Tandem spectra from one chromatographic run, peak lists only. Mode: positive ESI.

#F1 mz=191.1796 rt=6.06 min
m/z 55.055(6) | 57.071(3) | 64.040(3) | 67.055(3) | 69.070(22) | 79.055(4) | 81.070(10) | 83.086(14) | 93.070(18) | 95.086(71) | 96.089(3) | 97.101(10) | 107.086(38) | 108.089(2) | 109.101(38) | 110.105(2) | 111.117(3) | 121.101(76) | 122.105(4) | 123.117(5) | 135.117(66) | 136.120(3) | 149.132(18) | 163.148(3) | 191.179(100).

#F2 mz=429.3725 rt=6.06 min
m/z 63.891(6) | 69.070(6) | 81.070(13) | 93.070(5) | 95.086(49) | 97.065(4) | 105.070(5) | 107.086(9) | 109.101(22) | 119.086(35) | 121.101(13) | 123.117(17) | 133.101(22) | 135.117(28) | 137.132(6) | 147.117(12) | 149.132(12) | 151.148(5) | 161.132(7) | 163.148(10) | 175.148(8) | 189.163(80) | 190.167(6) | 207.174(100) | 208.177(8) | 243.210(7) | 291.232(5) | 393.351(5).

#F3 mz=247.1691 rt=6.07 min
m/z 105.070(3) | 107.086(2) | 119.086(12) | 131.085(27) | 145.101(28) | 146.104(2) | 147.116(5) | 158.109(2) | 159.117(22) | 163.075(7) | 187.148(100) | 188.151(9) | 215.143(2).

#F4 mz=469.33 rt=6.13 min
m/z 63.941(22) | 81.070(14) | 95.086(55) | 107.086(22) | 109.101(27) | 119.086(28) | 121.101(29) | 123.117(14) | 133.101(19) | 135.117(22) | 147.117(19) | 161.132(14) | 173.132(13) | 175.148(24) | 187.148(26) | 189.164(50) | 191.180(16) | 199.148(17) | 205.159(20) | 215.143(13) | 217.159(28) | 233.154(48) | 235.168(13) | 405.315(15) | 423.326(61) | 424.328(15) | 451.319(23) | 469.332(100).

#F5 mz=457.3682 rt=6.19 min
m/z 63.981(50) | 71.050(37) | 81.070(41) | 95.086(75) | 107.086(68) | 109.101(100) | 119.086(38) | 121.101(73) | 123.117(42) | 127.112(61) | 135.117(64) | 145.101(34) | 147.117(41) | 149.132(36) | 159.117(52) | 161.132(38) | 171.117(52) | 173.132(61) | 185.132(49) | 187.148(53) | 189.164(30) | 199.148(30) | 213.164(35) | 239.179(74) | 253.195(36) | 257.189(39) | 421.347(60) | 439.357(41).

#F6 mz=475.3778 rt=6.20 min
m/z 69.070(18) | 71.050(20) | 81.070(50) | 93.070(31) | 95.086(100) | 105.070(19) | 107.086(61) | 109.101(93) | 119.086(44) | 121.101(69) | 123.117(47) | 133.101(48) | 135.117(65) | 145.101(26) | 147.117(50) | 149.132(41) | 157.101(16) | 159.117(37) | 161.132(35) | 163.148(27) | 173.133(22) | 175.148(26) | 187.148(36) | 189.164(51) | 191.179(34) | 201.164(30) | 203.179(28) | 235.169(24).

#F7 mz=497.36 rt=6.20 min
m/z 67.055(1) | 69.071(2) | 81.071(1) | 93.071(1) | 95.086(3) | 107.086(2) | 109.102(4) | 119.086(2) | 121.102(3) | 123.118(1) | 133.102(2) | 135.117(1) | 145.102(1) | 147.117(1) | 149.133(1) | 159.118(2) | 161.134(1) | 171.117(1) | 173.134(1) | 185.133(2) | 187.149(1) | 197.133(1) | 199.149(1) | 203.180(1) | 213.164(1) | 479.351(14) | 480.356(3) | 497.363(100).

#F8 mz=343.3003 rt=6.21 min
m/z 64.017(20) | 69.071(20) | 81.071(59) | 85.065(24) | 93.070(21) | 95.086(100) | 107.086(42) | 109.102(68) | 119.086(23) | 121.102(51) | 123.117(48) | 133.102(26) | 135.117(50) | 137.133(53) | 145.102(18) | 147.117(27) | 149.133(37) | 161.133(29) | 163.148(30) | 173.133(16) | 175.148(20) | 187.148(21) | 189.164(22) | 191.180(15) | 201.164(18) | 203.180(16) | 325.289(36) | 343.300(18).

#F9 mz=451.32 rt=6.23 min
m/z 81.070(11) | 93.070(14) | 95.086(19) | 105.070(11) | 107.086(20) | 109.101(17) | 119.086(15) | 121.101(52) | 133.101(64) | 135.117(11) | 145.101(13) | 147.117(100) | 149.133(10) | 159.117(17) | 161.133(18) | 171.117(21) | 173.132(24) | 185.133(21) | 187.148(16) | 199.148(19) | 207.138(18) | 213.163(18) | 239.179(24) | 257.190(15) | 283.205(25) | 299.201(14) | 391.299(34) | 451.324(20).

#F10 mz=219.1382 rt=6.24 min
m/z 69.070(14) | 81.070(25) | 85.065(6) | 93.070(9) | 95.086(12) | 97.065(22) | 105.070(15) | 107.086(17) | 109.065(24) | 109.102(9) | 119.086(9) | 121.065(9) | 121.101(12) | 123.117(6) | 131.086(7) | 133.101(8) | 135.117(14) | 137.096(6) | 145.101(25) | 151.112(6) | 159.117(17) | 163.075(41) | 163.112(8) | 175.112(30) | 177.127(13) | 201.128(10) | 201.164(20) | 219.138(100).

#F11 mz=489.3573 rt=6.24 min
m/z 69.071(9) | 81.070(22) | 93.070(10) | 95.086(34) | 105.070(8) | 107.086(21) | 109.102(33) | 119.086(23) | 121.101(27) | 123.117(16) | 125.096(9) | 127.112(9) | 133.101(24) | 135.117(24) | 145.101(8) | 147.117(18) | 149.133(14) | 159.117(13) | 161.133(17) | 175.148(8) | 187.148(9) | 189.164(24) | 201.164(12) | 203.179(12) | 207.175(13) | 443.352(100) | 444.356(20) | 489.355(54).

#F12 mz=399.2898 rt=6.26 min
m/z 81.070(9) | 83.050(42) | 85.029(34) | 93.070(7) | 95.086(22) | 105.070(5) | 107.086(11) | 109.065(7) | 109.101(15) | 111.044(48) | 119.086(9) | 121.101(12) | 123.117(8) | 133.101(13) | 135.117(12) | 145.101(5) | 147.117(12) | 149.133(9) | 159.117(6) | 161.133(8) | 163.148(5) | 175.112(6) | 175.148(5) | 187.148(5) | 189.164(6) | 191.179(8) | 203.180(5) | 399.289(100).

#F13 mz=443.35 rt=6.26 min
m/z 69.071(20) | 81.070(41) | 83.086(17) | 93.070(25) | 95.086(100) | 107.086(51) | 109.102(67) | 111.081(18) | 113.096(17) | 119.086(31) | 121.101(53) | 123.117(58) | 133.101(49) | 135.117(52) | 147.117(39) | 149.096(18) | 149.133(36) | 159.117(18) | 161.132(33) | 163.148(23) | 173.133(20) | 175.148(23) | 187.148(19) | 189.164(42) | 191.180(21) | 203.180(21) | 217.159(26) | 443.353(39).

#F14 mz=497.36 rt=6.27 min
m/z 69.070(3) | 81.070(4) | 93.070(2) | 95.086(8) | 105.070(2) | 107.086(7) | 109.101(7) | 119.086(4) | 121.101(6) | 133.101(4) | 135.117(6) | 145.101(4) | 147.117(3) | 149.133(4) | 159.117(5) | 161.132(5) | 171.117(3) | 173.133(3) | 175.148(3) | 185.133(3) | 187.149(6) | 189.165(4) | 191.180(3) | 199.148(3) | 201.164(6) | 233.153(2) | 479.348(3) | 497.364(100).

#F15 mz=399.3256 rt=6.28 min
m/z 69.070(14) | 81.070(44) | 83.050(23) | 85.029(14) | 93.070(22) | 95.086(100) | 105.070(13) | 107.086(45) | 109.101(48) | 111.044(25) | 119.086(24) | 121.101(46) | 123.117(21) | 133.101(25) | 135.117(62) | 147.117(36) | 149.132(45) | 159.117(14) | 161.132(26) | 163.148(20) | 175.148(16) | 177.127(20) | 189.164(20) | 191.143(14) | 191.179(63) | 195.138(15) | 203.179(18) | 217.195(18).

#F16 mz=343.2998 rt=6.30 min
m/z 69.070(20) | 81.070(73) | 85.065(22) | 93.070(30) | 95.086(100) | 107.086(46) | 109.101(81) | 119.086(33) | 121.101(58) | 123.117(60) | 133.101(29) | 135.117(52) | 137.132(50) | 145.101(17) | 147.117(37) | 149.133(43) | 159.117(19) | 161.132(29) | 163.148(33) | 173.133(22) | 175.148(20) | 177.164(17) | 187.148(20) | 189.164(21) | 191.180(19) | 201.164(21) | 203.180(18) | 325.289(35).

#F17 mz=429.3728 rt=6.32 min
m/z 64.016(12) | 69.070(9) | 81.070(20) | 93.070(8) | 95.086(61) | 105.070(6) | 107.086(17) | 109.101(26) | 119.086(38) | 121.101(18) | 123.117(22) | 133.101(25) | 135.117(34) | 137.132(9) | 147.117(18) | 149.132(14) | 161.132(9) | 163.148(12) | 175.148(11) | 187.148(7) | 189.164(91) | 190.167(9) | 203.180(7) | 207.174(100) | 208.178(9) | 243.210(8) | 255.211(5) | 393.348(6).

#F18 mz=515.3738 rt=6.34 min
m/z 81.070(39) | 93.070(23) | 95.086(96) | 107.086(49) | 109.101(93) | 119.086(37) | 121.101(72) | 123.117(44) | 133.101(40) | 135.117(48) | 147.081(19) | 147.117(31) | 149.133(38) | 159.117(19) | 161.132(36) | 163.148(20) | 165.091(44) | 173.132(22) | 175.148(23) | 183.102(27) | 187.148(34) | 189.164(32) | 201.127(22) | 215.143(100) | 217.196(21) | 233.154(78) | 437.342(20) | 515.377(36).

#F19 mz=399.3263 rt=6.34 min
m/z 69.070(16) | 81.070(41) | 93.070(20) | 95.086(100) | 105.070(11) | 107.086(41) | 109.101(45) | 119.086(25) | 121.101(51) | 123.117(26) | 133.101(24) | 135.117(62) | 137.132(12) | 147.117(34) | 149.132(41) | 159.117(16) | 161.132(23) | 163.148(18) | 173.133(14) | 175.148(14) | 177.128(21) | 189.164(18) | 191.143(13) | 191.179(65) | 195.138(16) | 203.179(19) | 209.153(10) | 217.195(17).

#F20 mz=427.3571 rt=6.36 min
m/z 69.070(22) | 81.070(24) | 83.086(12) | 93.070(9) | 95.086(73) | 97.102(10) | 107.086(20) | 109.101(39) | 119.086(15) | 121.101(26) | 123.117(32) | 133.101(18) | 135.117(25) | 137.132(16) | 147.116(14) | 149.132(20) | 161.132(16) | 163.111(21) | 163.148(11) | 175.148(11) | 177.164(11) | 187.148(28) | 189.164(11) | 195.116(9) | 199.148(12) | 203.180(10) | 205.158(100) | 289.215(14).

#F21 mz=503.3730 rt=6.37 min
m/z 81.070(34) | 83.086(19) | 95.086(95) | 107.086(44) | 109.102(84) | 111.081(23) | 119.086(32) | 121.101(50) | 123.117(100) | 127.112(24) | 133.101(42) | 135.081(35) | 135.117(61) | 147.117(36) | 149.096(34) | 149.133(36) | 159.117(26) | 161.133(23) | 173.133(22) | 175.148(14) | 187.149(22) | 189.164(27) | 199.148(25) | 201.163(17) | 203.143(19) | 203.180(20) | 205.160(21) | 217.159(68).

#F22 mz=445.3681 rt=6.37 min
m/z 57.071(9) | 67.055(11) | 69.070(18) | 81.070(36) | 83.086(14) | 93.070(11) | 95.086(100) | 105.070(8) | 107.086(25) | 109.102(79) | 119.086(18) | 121.102(26) | 123.117(63) | 133.101(21) | 135.117(45) | 137.133(50) | 147.117(11) | 149.132(19) | 161.133(17) | 163.148(10) | 165.091(8) | 173.132(8) | 175.149(14) | 177.164(8) | 187.148(11) | 189.164(34) | 207.175(13) | 227.144(13).

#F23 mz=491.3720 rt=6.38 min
m/z 69.070(11) | 73.105(8) | 81.070(35) | 93.070(11) | 95.049(13) | 95.086(95) | 107.086(18) | 109.101(73) | 111.081(13) | 119.086(43) | 121.101(34) | 123.117(61) | 125.096(8) | 127.112(11) | 133.101(33) | 135.116(41) | 137.132(19) | 147.116(17) | 149.132(19) | 153.091(9) | 161.131(12) | 173.133(13) | 185.132(11) | 187.148(13) | 189.163(100) | 207.174(96) | 231.173(12) | 249.185(12).

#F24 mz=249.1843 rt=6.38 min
m/z 69.070(9) | 81.070(5) | 83.086(5) | 93.070(8) | 95.086(21) | 97.101(3) | 105.070(8) | 107.086(15) | 109.101(10) | 119.085(38) | 121.101(17) | 123.117(4) | 133.101(22) | 135.117(19) | 139.075(3) | 147.116(15) | 149.132(5) | 153.091(5) | 161.132(4) | 165.091(5) | 179.106(9) | 187.147(4) | 189.163(100) | 190.167(8) | 193.122(7) | 203.179(4) | 231.174(6) | 249.184(12).

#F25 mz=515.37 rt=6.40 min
m/z 64.027(35) | 69.070(24) | 81.070(47) | 93.070(25) | 95.086(100) | 107.086(60) | 109.101(86) | 119.085(37) | 121.101(69) | 123.116(33) | 133.101(43) | 135.116(58) | 147.117(48) | 149.132(41) | 159.117(31) | 161.132(27) | 165.091(40) | 173.095(24) | 173.132(32) | 175.148(27) | 187.148(38) | 189.163(52) | 201.163(22) | 205.158(30) | 215.143(70) | 233.153(63) | 437.339(26) | 515.370(71).

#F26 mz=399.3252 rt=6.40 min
m/z 63.977(24) | 69.070(19) | 81.070(49) | 83.086(16) | 93.070(20) | 95.086(96) | 105.070(17) | 107.086(50) | 109.101(62) | 119.086(28) | 121.101(59) | 123.117(36) | 133.101(37) | 135.117(100) | 137.132(26) | 147.117(47) | 149.132(63) | 159.116(15) | 161.132(33) | 163.148(19) | 175.148(15) | 177.127(34) | 189.163(15) | 191.179(44) | 195.138(34) | 203.179(33) | 205.195(16) | 217.195(17).

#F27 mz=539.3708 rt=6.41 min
m/z 111.042(2) | 478.336(3) | 479.349(48) | 480.352(7) | 539.370(100).

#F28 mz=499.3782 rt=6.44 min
m/z 63.948(9) | 67.055(6) | 69.071(14) | 81.070(15) | 83.086(8) | 93.071(8) | 95.086(22) | 97.102(6) | 107.086(13) | 109.102(24) | 119.086(10) | 121.101(18) | 123.117(12) | 133.101(11) | 135.117(16) | 145.101(9) | 147.117(13) | 149.133(10) | 159.117(8) | 161.133(8) | 173.133(6) | 187.148(9) | 189.164(16) | 199.149(6) | 201.164(7) | 235.169(35) | 457.367(7) | 499.378(100).

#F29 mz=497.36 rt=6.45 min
m/z 69.071(2) | 81.070(4) | 93.070(3) | 95.086(6) | 107.086(5) | 109.102(6) | 119.086(2) | 121.101(5) | 123.117(3) | 133.101(4) | 135.117(4) | 145.102(2) | 147.117(4) | 149.133(3) | 159.117(3) | 161.133(2) | 163.149(2) | 171.117(2) | 173.133(2) | 183.117(2) | 185.133(3) | 187.149(2) | 189.164(4) | 197.133(2) | 199.148(2) | 201.164(2) | 479.352(4) | 497.361(100).

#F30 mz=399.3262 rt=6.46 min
m/z 64.024(27) | 67.055(15) | 69.070(17) | 81.070(48) | 83.086(17) | 93.070(25) | 95.086(100) | 105.070(18) | 107.086(56) | 109.101(67) | 119.086(30) | 121.101(56) | 123.117(26) | 133.101(33) | 135.117(72) | 137.132(18) | 147.117(36) | 149.132(43) | 159.117(24) | 161.132(34) | 163.148(21) | 173.133(15) | 175.148(21) | 177.127(23) | 189.163(20) | 191.179(35) | 203.180(26) | 399.329(17).

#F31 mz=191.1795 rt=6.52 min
m/z 55.055(6) | 57.071(3) | 64.004(6) | 67.055(3) | 69.071(28) | 79.055(4) | 81.070(11) | 83.086(14) | 93.070(20) | 95.086(68) | 96.089(3) | 97.102(11) | 107.086(39) | 108.089(2) | 109.101(37) | 110.105(2) | 111.117(2) | 121.101(73) | 122.104(4) | 123.117(7) | 135.117(63) | 136.120(3) | 149.132(19) | 163.148(3) | 191.179(100).

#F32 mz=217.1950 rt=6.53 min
m/z 55.055(5) | 63.967(4) | 63.971(4) | 67.055(5) | 69.070(20) | 81.070(17) | 83.086(7) | 91.055(4) | 93.070(10) | 95.086(31) | 105.070(23) | 107.086(23) | 109.101(37) | 119.086(31) | 121.101(23) | 123.117(18) | 133.101(40) | 135.117(16) | 145.101(6) | 147.117(56) | 149.132(4) | 159.117(4) | 161.132(60) | 162.136(6) | 174.139(5) | 175.148(28) | 189.164(7) | 217.195(100).

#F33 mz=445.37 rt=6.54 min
m/z 81.070(45) | 83.086(27) | 93.070(37) | 95.086(100) | 96.089(33) | 107.086(48) | 109.101(89) | 110.105(37) | 119.086(45) | 121.101(70) | 122.105(26) | 123.117(58) | 129.091(31) | 133.101(46) | 134.105(26) | 135.117(76) | 136.120(48) | 137.133(34) | 147.117(40) | 149.133(57) | 150.136(36) | 161.132(40) | 163.147(32) | 189.164(29) | 191.179(72) | 192.183(56) | 203.179(30) | 204.183(33).

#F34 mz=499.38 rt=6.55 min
m/z 81.070(10) | 95.086(15) | 105.070(6) | 107.086(12) | 109.101(18) | 119.086(12) | 121.101(11) | 123.117(10) | 133.101(13) | 135.117(9) | 145.101(9) | 147.117(13) | 149.132(9) | 159.117(15) | 161.133(12) | 163.148(7) | 171.116(6) | 173.132(18) | 175.148(8) | 185.133(6) | 187.148(84) | 189.164(10) | 201.164(7) | 205.159(12) | 233.153(10) | 247.169(15) | 393.316(13) | 499.376(100).

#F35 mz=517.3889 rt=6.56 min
m/z 55.055(16) | 63.897(22) | 69.071(19) | 81.070(29) | 83.086(19) | 95.086(86) | 107.086(35) | 109.101(67) | 111.081(21) | 119.086(27) | 121.101(44) | 123.117(100) | 127.112(17) | 133.101(34) | 135.081(35) | 135.117(45) | 147.117(35) | 149.096(32) | 149.132(31) | 161.132(25) | 173.132(18) | 187.148(19) | 189.164(23) | 199.148(24) | 201.164(18) | 203.179(18) | 217.159(46) | 387.290(17).

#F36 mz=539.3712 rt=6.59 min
m/z 89.060(1) | 332.651(1) | 479.351(31) | 480.354(4) | 539.372(100).

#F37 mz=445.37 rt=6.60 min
m/z 81.070(37) | 83.086(22) | 93.070(28) | 95.086(100) | 96.090(21) | 107.086(42) | 109.102(72) | 110.105(21) | 119.086(40) | 121.102(59) | 122.105(24) | 123.117(40) | 133.101(52) | 135.117(74) | 136.121(29) | 137.133(24) | 147.117(41) | 149.133(62) | 150.136(26) | 161.133(22) | 163.148(22) | 189.164(71) | 191.180(49) | 192.183(38) | 203.180(20) | 204.183(23) | 207.174(43) | 269.226(28).

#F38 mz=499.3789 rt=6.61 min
m/z 69.071(25) | 81.070(28) | 95.086(48) | 107.086(41) | 109.101(66) | 119.085(25) | 121.101(47) | 123.117(31) | 127.112(25) | 133.101(33) | 135.117(42) | 145.101(21) | 147.117(30) | 149.132(22) | 159.117(34) | 161.132(31) | 163.148(23) | 171.117(32) | 173.132(46) | 175.148(27) | 185.132(28) | 187.148(100) | 189.164(23) | 199.148(23) | 201.164(20) | 213.163(18) | 239.179(24) | 499.372(76).

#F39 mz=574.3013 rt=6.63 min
m/z 163.075(4) | 175.076(3) | 217.122(9) | 235.133(20) | 245.117(4) | 263.127(100) | 264.131(9).

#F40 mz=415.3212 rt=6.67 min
m/z 63.948(29) | 81.070(50) | 93.070(37) | 95.086(100) | 107.086(56) | 109.101(75) | 119.086(48) | 121.101(77) | 123.117(28) | 133.101(54) | 135.081(34) | 135.117(84) | 145.101(33) | 147.117(52) | 149.132(66) | 159.117(54) | 161.132(47) | 163.112(39) | 163.149(37) | 173.132(72) | 175.148(31) | 177.127(55) | 187.148(31) | 189.164(67) | 191.143(99) | 195.138(35) | 201.164(28) | 205.159(46).

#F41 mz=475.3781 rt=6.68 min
m/z 69.070(30) | 81.070(48) | 83.086(25) | 95.086(96) | 105.070(27) | 107.086(74) | 109.101(81) | 119.086(50) | 121.101(100) | 123.117(45) | 127.112(27) | 133.101(41) | 135.117(73) | 137.132(26) | 145.102(29) | 147.117(51) | 149.132(41) | 159.117(39) | 161.132(51) | 163.148(30) | 175.148(38) | 187.149(27) | 189.164(45) | 191.179(27) | 201.164(31) | 203.179(27) | 347.257(34) | 457.368(45).

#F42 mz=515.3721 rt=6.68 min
m/z 63.931(12) | 63.935(18) | 69.070(12) | 81.070(18) | 93.070(12) | 95.086(45) | 107.086(18) | 109.101(36) | 119.086(19) | 121.101(33) | 123.117(20) | 133.101(21) | 135.117(30) | 145.101(17) | 147.117(19) | 149.132(11) | 159.117(14) | 161.132(12) | 173.132(12) | 175.149(13) | 187.148(14) | 189.164(29) | 190.167(11) | 199.148(12) | 217.159(16) | 497.361(100) | 498.363(19) | 515.371(51).

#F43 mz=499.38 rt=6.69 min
m/z 69.070(16) | 81.070(26) | 93.070(15) | 95.086(45) | 107.086(30) | 109.102(56) | 119.086(30) | 121.102(41) | 123.117(39) | 127.112(17) | 133.101(31) | 135.117(33) | 145.101(17) | 147.117(28) | 149.133(15) | 159.117(23) | 161.132(23) | 163.149(14) | 173.133(24) | 175.148(18) | 185.132(18) | 187.148(33) | 189.164(31) | 191.180(14) | 199.149(15) | 201.164(17) | 203.180(16) | 499.378(100).

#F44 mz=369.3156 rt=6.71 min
m/z 69.071(26) | 71.050(19) | 81.070(67) | 93.070(40) | 95.086(100) | 105.070(36) | 107.086(66) | 109.101(71) | 119.086(54) | 121.101(73) | 123.117(47) | 133.101(40) | 135.117(68) | 137.132(31) | 147.117(63) | 149.133(60) | 159.117(32) | 161.132(47) | 163.148(31) | 173.133(19) | 175.148(23) | 187.148(20) | 189.164(36) | 191.180(48) | 201.164(19) | 203.179(24) | 351.304(23) | 369.317(27).

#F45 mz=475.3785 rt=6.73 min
m/z 64.008(33) | 69.071(24) | 71.050(26) | 81.070(37) | 83.086(22) | 93.070(28) | 95.086(84) | 107.086(59) | 109.102(100) | 119.086(50) | 121.101(85) | 123.117(70) | 127.112(45) | 133.101(54) | 135.117(77) | 145.101(31) | 147.117(49) | 149.133(32) | 159.117(37) | 161.133(38) | 173.133(28) | 175.148(23) | 187.148(23) | 189.164(41) | 201.164(25) | 203.180(24) | 235.170(24) | 457.368(24).

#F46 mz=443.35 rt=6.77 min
m/z 63.900(24) | 69.070(14) | 81.070(22) | 83.086(9) | 93.070(14) | 95.086(46) | 97.029(16) | 107.086(23) | 109.102(49) | 119.086(16) | 121.101(35) | 123.117(22) | 133.101(23) | 135.117(41) | 137.133(13) | 147.117(19) | 149.133(31) | 153.091(60) | 159.117(10) | 161.133(15) | 163.148(20) | 175.149(11) | 189.164(16) | 191.179(42) | 201.164(11) | 203.179(26) | 217.195(10) | 443.352(100).

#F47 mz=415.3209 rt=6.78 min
m/z 55.055(18) | 69.070(16) | 81.070(40) | 83.086(25) | 93.070(23) | 95.086(84) | 99.044(20) | 105.070(18) | 107.086(54) | 109.101(100) | 119.086(32) | 121.101(69) | 123.117(21) | 127.112(24) | 133.101(54) | 135.117(48) | 137.133(20) | 145.101(18) | 147.117(46) | 149.133(34) | 159.117(23) | 161.133(27) | 173.133(21) | 177.164(16) | 189.164(21) | 193.122(16) | 201.164(16) | 203.179(22).

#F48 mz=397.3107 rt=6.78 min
m/z 69.071(25) | 81.070(49) | 83.086(20) | 93.070(32) | 95.086(100) | 97.102(19) | 105.070(21) | 107.086(72) | 109.101(71) | 119.086(47) | 121.101(75) | 123.117(23) | 133.101(68) | 135.117(55) | 145.101(35) | 147.117(57) | 149.133(26) | 159.117(55) | 161.133(36) | 163.148(32) | 173.133(34) | 175.148(28) | 187.148(29) | 189.164(64) | 201.164(39) | 203.179(32) | 215.179(20) | 397.311(37).

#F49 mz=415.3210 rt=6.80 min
m/z 69.071(16) | 81.070(47) | 83.086(17) | 93.070(27) | 95.086(81) | 99.044(16) | 105.070(19) | 107.086(55) | 109.101(100) | 119.086(36) | 121.101(74) | 123.117(21) | 127.112(28) | 133.101(58) | 135.117(50) | 137.132(17) | 145.101(19) | 147.117(48) | 149.133(29) | 159.117(28) | 161.133(26) | 163.148(16) | 173.132(21) | 175.148(17) | 177.128(17) | 177.164(18) | 189.164(21) | 203.179(19).

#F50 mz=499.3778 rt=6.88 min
m/z 69.070(8) | 81.070(14) | 93.070(8) | 95.086(25) | 105.070(6) | 107.086(18) | 109.101(28) | 119.086(14) | 121.101(20) | 123.117(17) | 133.101(13) | 135.117(19) | 145.101(8) | 147.117(16) | 149.133(11) | 159.117(9) | 161.132(13) | 163.148(6) | 173.133(9) | 175.148(9) | 185.132(6) | 187.148(11) | 189.164(13) | 199.149(9) | 201.164(8) | 203.180(7) | 217.159(10) | 499.377(100).

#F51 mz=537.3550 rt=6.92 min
m/z 109.101(2) | 477.333(100) | 478.336(17) | 537.355(25).

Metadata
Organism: Euphorbiaceae
Instrument: Q-Exactive Plus
Preparation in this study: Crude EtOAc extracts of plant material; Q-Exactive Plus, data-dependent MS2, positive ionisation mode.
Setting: New Caledonia
Method: Q-Exactive Plus, ddMS2, positive mode
Material: plant crude extract
Extract: ethyl acetate
Project: New Caledonian Euphorbiaceae part1
Repository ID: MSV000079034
